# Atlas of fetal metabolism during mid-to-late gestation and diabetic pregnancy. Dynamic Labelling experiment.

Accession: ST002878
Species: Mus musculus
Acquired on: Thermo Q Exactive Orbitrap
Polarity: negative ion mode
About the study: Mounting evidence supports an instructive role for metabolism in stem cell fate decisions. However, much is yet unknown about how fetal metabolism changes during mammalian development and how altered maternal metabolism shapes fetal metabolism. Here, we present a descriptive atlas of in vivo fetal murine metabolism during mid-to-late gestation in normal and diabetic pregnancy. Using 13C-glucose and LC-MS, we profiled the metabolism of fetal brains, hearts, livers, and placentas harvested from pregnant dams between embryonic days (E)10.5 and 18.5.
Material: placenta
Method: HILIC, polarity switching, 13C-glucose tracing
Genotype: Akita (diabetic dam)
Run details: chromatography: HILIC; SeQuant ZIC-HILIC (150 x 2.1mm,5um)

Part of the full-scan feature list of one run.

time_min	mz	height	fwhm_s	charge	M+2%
19.67	354.9196	1.2e4	352	-	-
19.67	124.9898	1.1e4	247	-	-
19.67	574.7805	9.4e3	52	-	-
19.73	139.0054	1.3e5	559	-	-
19.73	296.8737	3.0e4	469	-	-
19.73	432.8965	1.7e4	375	-	-
19.73	88.9865	1.4e4	105	-	-
19.73	164.0813	1.1e4	112	-	-
19.73	518.8162	1.1e4	157	-	-
19.73	469.9757	9.8e3	36	-	-
19.78	111.0072	3.3e4	322	-	-
19.78	485.8768	2.0e4	88	-	-
19.78	466.8666	1.8e4	101	-	-
19.78	568.8352	1.1e4	39	-	-
19.78	135.0660	9.5e3	43	-	-
19.78	262.1437	8.7e3	23	-	-
19.84	392.8616	8.2e4	469	-	-
19.84	388.8900	5.9e4	128	1	-
19.84	310.9131	4.9e4	369	-	-
19.84	330.9200	4.9e4	352	-	-
19.84	76.9809	2.0e4	342	-	-
19.84	410.8838	2.0e4	286	-	-
19.84	412.8607	1.4e4	473	-	-
19.84	214.9375	1.2e4	170	-	-
19.84	199.1324	1.1e4	187	-	-
19.84	208.0964	9.2e3	75	-	-
19.84	366.0458	9.0e3	46	-	-
19.84	311.9126	7.9e3	66	-	-
19.89	315.8838	4.2e4	455	-	-
19.89	448.8689	4.1e4	312	1	-
19.89	486.8742	1.5e4	98	-	-
19.89	198.9652	1.4e4	345	-	-
19.89	562.8540	1.1e4	69	-	-
19.89	548.8271	1.1e4	131	-	-
19.89	185.0448	9.8e3	29	-	-
19.89	172.9910	8.5e3	36	-	-
19.89	194.0555	8.1e3	33	-	-
19.95	488.8609	3.0e4	332	-	-
19.95	330.8581	2.1e4	359	-	-
19.95	156.9548	1.6e4	128	-	-
